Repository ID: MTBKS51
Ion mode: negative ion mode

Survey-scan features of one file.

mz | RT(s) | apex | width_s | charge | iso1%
178.980 | 8 | 1.6e1 | 7 | - | -
145.933 | 8 | 1.2e1 | 7 | - | -
263.864 | 8 | 1.2e1 | 3 | - | -
162.990 | 8 | 1.5e1 | 8 | - | -
103.923 | 9 | 1.3e1 | 4 | - | -
160.899 | 9 | 1.0e1 | 8 | - | -
159.893 | 9 | 6.1e0 | 6 | - | -
174.882 | 10 | 8.1e0 | 12 | - | -
156.895 | 10 | 9.1e0 | 4 | - | -
136.911 | 10 | 6.1e0 | 4 | - | -
206.976 | 11 | 2.2e1 | 8 | - | -
162.901 | 11 | 1.2e1 | 4 | - | -
147.888 | 12 | 5.1e0 | 6 | - | -
130.895 | 12 | 5.1e0 | 3 | - | -
102.953 | 12 | 2.2e1 | 7 | - | -
146.938 | 12 | 1.5e1 | 4 | - | -
100.935 | 12 | 7.1e0 | 4 | - | -
158.902 | 13 | 6.9e0 | 3 | - | -
146.890 | 13 | 5.1e0 | 5 | - | -
118.995 | 14 | 8.1e0 | 3 | - | -
116.933 | 15 | 1.7e1 | 13 | - | -
161.904 | 15 | 7.1e0 | 5 | - | -
116.929 | 15 | 2.5e1 | 8 | - | -
103.928 | 15 | 1.4e1 | 5 | - | -
128.929 | 17 | 5.1e0 | 4 | - | -
190.938 | 17 | 1.6e1 | 5 | - | -
146.944 | 17 | 1.5e1 | 4 | - | -
132.870 | 17 | 5.1e0 | 4 | - | -
183.022 | 18 | 1.5e1 | 3 | - | -
158.897 | 18 | 8.1e0 | 6 | - | -
178.848 | 20 | 6.1e0 | 5 | - | -
100.936 | 20 | 5.6e0 | 4 | - | -
173.872 | 21 | 1.7e1 | 4 | - | -
162.896 | 21 | 1.1e1 | 5 | - | -
134.993 | 22 | 1.2e1 | 5 | - | -
129.886 | 22 | 7.1e0 | 7 | - | -
103.923 | 22 | 1.0e1 | 6 | - | -
146.944 | 23 | 1.9e1 | 3 | - | -
162.986 | 24 | 1.6e1 | 6 | - | -
103.926 | 24 | 9.1e0 | 5 | - | -
178.987 | 25 | 1.0e1 | 4 | - | -
180.909 | 25 | 9.1e0 | 3 | - | -
178.981 | 27 | 1.3e1 | 3 | - | -
103.924 | 27 | 1.0e1 | 3 | - | -
102.951 | 28 | 3.0e1 | 16 | - | -
206.978 | 28 | 2.2e1 | 6 | - | -
190.934 | 28 | 2.1e1 | 3 | - | -
173.876 | 28 | 1.5e1 | 8 | - | -
162.895 | 28 | 1.3e1 | 6 | - | -
217.870 | 28 | 1.1e1 | 4 | - | -
263.871 | 28 | 7.4e0 | 7 | - | -
134.993 | 28 | 1.6e1 | 8 | - | -
118.999 | 28 | 1.1e1 | 7 | - | -
150.918 | 28 | 5.1e0 | 5 | - | -
218.871 | 30 | 1.1e1 | 3 | - | -
101.941 | 32 | 6.1e0 | 3 | - | -
117.934 | 32 | 7.9e0 | 3 | - | -
162.986 | 33 | 2.2e1 | 10 | - | -
217.864 | 33 | 1.2e1 | 4 | - | -
234.914 | 33 | 6.1e0 | 5 | - | -
190.928 | 34 | 1.8e1 | 5 | - | -
174.880 | 34 | 9.1e0 | 5 | - | -
118.996 | 35 | 1.0e1 | 4 | - | -
206.976 | 36 | 1.9e1 | 5 | - | -
116.930 | 36 | 1.8e1 | 8 | - | -
161.898 | 36 | 9.6e0 | 3 | - | -
190.933 | 36 | 1.6e1 | 7 | - | -
150.916 | 36 | 7.6e0 | 3 | - | -
128.931 | 36 | 5.1e0 | 4 | - | -
146.944 | 37 | 2.0e1 | 10 | - | -
103.928 | 37 | 1.3e1 | 5 | - | -
136.909 | 37 | 6.1e0 | 5 | - | -
100.937 | 37 | 6.0e0 | 5 | - | -
162.990 | 37 | 2.0e1 | 4 | - | -
134.989 | 37 | 1.2e1 | 3 | - | -
101.947 | 39 | 7.1e0 | 4 | - | -
152.906 | 39 | 6.1e0 | 5 | - | -
118.995 | 39 | 1.1e1 | 4 | - | -
183.022 | 41 | 1.4e1 | 7 | - | -
764.826 | 42 | 2.3e1 | 4 | - | -
848.819 | 42 | 1.5e1 | 3 | - | -
115.992 | 43 | 6.5e1 | 4 | - | -
116.989 | 43 | 5.2e1 | 5 | - | -
244.962 | 43 | 4.7e1 | 4 | - | -
430.879 | 43 | 1.8e1 | 3 | - | -
159.897 | 43 | 7.4e0 | 12 | - | -
533.879 | 43 | 5.0e1 | 3 | - | -
975.814 | 43 | 3.3e1 | 4 | - | -
862.836 | 43 | 2.4e1 | 3 | - | -
145.933 | 43 | 2.2e1 | 3 | - | -
434.871 | 43 | 2.1e1 | 4 | - | -
558.877 | 43 | 1.7e1 | 4 | - | -
1074.836 | 43 | 1.6e1 | 4 | - | -
894.772 | 43 | 1.1e1 | 3 | - | -
137.011 | 44 | 4.4e1 | 3 | - | -
876.814 | 44 | 4.4e1 | 3 | - | -
128.037 | 52 | 6.3e1 | 6 | - | -
107.997 | 52 | 5.9e1 | 5 | - | -
124.986 | 52 | 3.1e1 | 5 | - | -
102.058 | 52 | 3.9e1 | 4 | - | -
362.720 | 54 | 4.5e1 | 2 | - | -
135.034 | 54 | 4.2e1 | 3 | - | -
211.911 | 54 | 2.2e1 | 4 | - | -
704.960 | 54 | 2.1e1 | 2 | - | -
126.911 | 55 | 6.3e1 | 5 | - | -
165.911 | 55 | 2.1e1 | 3 | - | -
700.982 | 55 | 6.4e1 | 5 | - | -
549.059 | 55 | 4.3e1 | 4 | - | -
262.063 | 56 | 5.6e1 | 3 | - | -
589.979 | 56 | 5.4e1 | 4 | - | -
457.025 | 56 | 4.8e1 | 3 | - | -
1021.061 | 56 | 4.2e1 | 4 | - | -
557.955 | 57 | 6.1e1 | 5 | - | -
618.107 | 57 | 5.0e1 | 3 | - | -
306.084 | 57 | 6.3e1 | 4 | - | -
477.038 | 57 | 5.7e1 | 7 | - | -
838.133 | 57 | 5.7e1 | 3 | - | -
675.973 | 57 | 5.4e1 | 5 | - | -
146.048 | 57 | 5.1e1 | 2 | - | -
458.031 | 57 | 4.1e1 | 3 | - | -
129.023 | 57 | 3.4e1 | 6 | - | -
195.910 | 58 | 4.1e1 | 6 | - | -
580.000 | 58 | 3.9e1 | 3 | - | -
360.728 | 59 | 5.5e1 | 7 | - | -
165.911 | 59 | 3.6e1 | 5 | - | -
211.907 | 59 | 3.2e1 | 3 | - | -
103.923 | 59 | 2.8e1 | 7 | - | -
107.996 | 59 | 2.1e1 | 4 | - | -
362.725 | 59 | 6.2e1 | 2 | - | -
394.944 | 59 | 2.1e1 | 4 | - | -
568.039 | 59 | 2.0e1 | 4 | - | -
173.014 | 60 | 3.3e1 | 3 | - | -
368.826 | 60 | 6.4e1 | 4 | - | -
234.891 | 60 | 2.1e1 | 7 | - | -
605.008 | 60 | 1.7e1 | 5 | - | -
612.955 | 61 | 5.7e1 | 3 | - | -
738.943 | 61 | 4.9e1 | 6 | - | -
700.981 | 61 | 4.4e1 | 4 | - | -
143.002 | 61 | 5.8e1 | 19 | - | -
535.041 | 61 | 4.7e1 | 9 | - | -
819.138 | 61 | 3.3e1 | 4 | - | -
703.958 | 61 | 2.7e1 | 5 | - | -
614.959 | 61 | 2.2e1 | 6 | - | -
649.024 | 61 | 1.2e1 | 4 | - | -
383.773 | 62 | 2.8e1 | 4 | - | -
519.710 | 62 | 1.3e1 | 4 | - | -
586.050 | 62 | 9.9e0 | 3 | - | -
145.066 | 62 | 9.1e0 | 5 | - | -
440.088 | 63 | 3.3e1 | 3 | - | -
323.035 | 63 | 3.1e1 | 7 | - | -
617.966 | 63 | 2.7e1 | 6 | - | -
568.057 | 63 | 2.1e1 | 4 | - | -
163.063 | 63 | 2.0e1 | 7 | - | -
384.790 | 63 | 2.0e1 | 3 | - | -
324.891 | 63 | 1.7e1 | 3 | - | -
135.036 | 63 | 1.1e1 | 6 | - | -
129.025 | 64 | 1.8e1 | 3 | - | -
116.013 | 64 | 8.9e0 | 4 | - | -
173.011 | 64 | 3.3e1 | 7 | - | -
286.808 | 64 | 2.8e1 | 6 | - | -
248.855 | 64 | 2.1e1 | 11 | - | -
422.039 | 65 | 3.8e1 | 5 | - | -
325.910 | 65 | 2.6e1 | 10 | - | -
618.967 | 65 | 2.3e1 | 3 | - | -
247.853 | 66 | 2.7e1 | 6 | - | -
152.903 | 66 | 2.2e1 | 6 | - | -
103.924 | 66 | 1.1e1 | 5 | - | -
151.891 | 66 | 9.1e0 | 4 | - | -
112.991 | 67 | 2.2e1 | 10 | - | -
129.021 | 67 | 1.9e1 | 3 | - | -
167.020 | 67 | 6.1e0 | 4 | - | -
111.012 | 68 | 7.1e0 | 3 | - | -
284.917 | 69 | 8.1e0 | 5 | - | -
286.817 | 69 | 2.5e1 | 8 | - | -
592.886 | 69 | 2.0e1 | 4 | - | -
272.939 | 69 | 1.3e1 | 5 | - | -
116.933 | 70 | 1.7e1 | 3 | - | -
629.873 | 70 | 1.6e1 | 4 | - | -
602.994 | 70 | 3.2e1 | 5 | - | -
152.899 | 70 | 2.4e1 | 4 | - | -
128.037 | 70 | 2.3e1 | 4 | - | -
745.818 | 70 | 8.1e0 | 5 | - | -
503.170 | 71 | 5.7e1 | 7 | - | -
442.006 | 71 | 3.0e1 | 7 | - | -
535.036 | 71 | 2.3e1 | 3 | - | -
458.979 | 71 | 2.2e1 | 3 | - | -
189.005 | 71 | 1.2e1 | 4 | - | -
457.966 | 71 | 3.0e1 | 7 | - | -
254.085 | 71 | 2.9e1 | 4 | - | -
143.050 | 71 | 2.1e1 | 5 | - | -
620.022 | 72 | 2.4e1 | 4 | - | -
345.903 | 72 | 9.1e0 | 4 | - | -
288.077 | 72 | 2.1e1 | 6 | - | -
179.051 | 72 | 2.0e1 | 7 | - | -
705.073 | 72 | 1.9e1 | 3 | - | -
839.011 | 72 | 1.6e1 | 7 | - | -
160.003 | 72 | 8.1e0 | 4 | - | -
602.983 | 73 | 3.3e1 | 5 | - | -
704.065 | 73 | 2.5e1 | 5 | - | -
112.992 | 73 | 2.4e1 | 5 | - | -
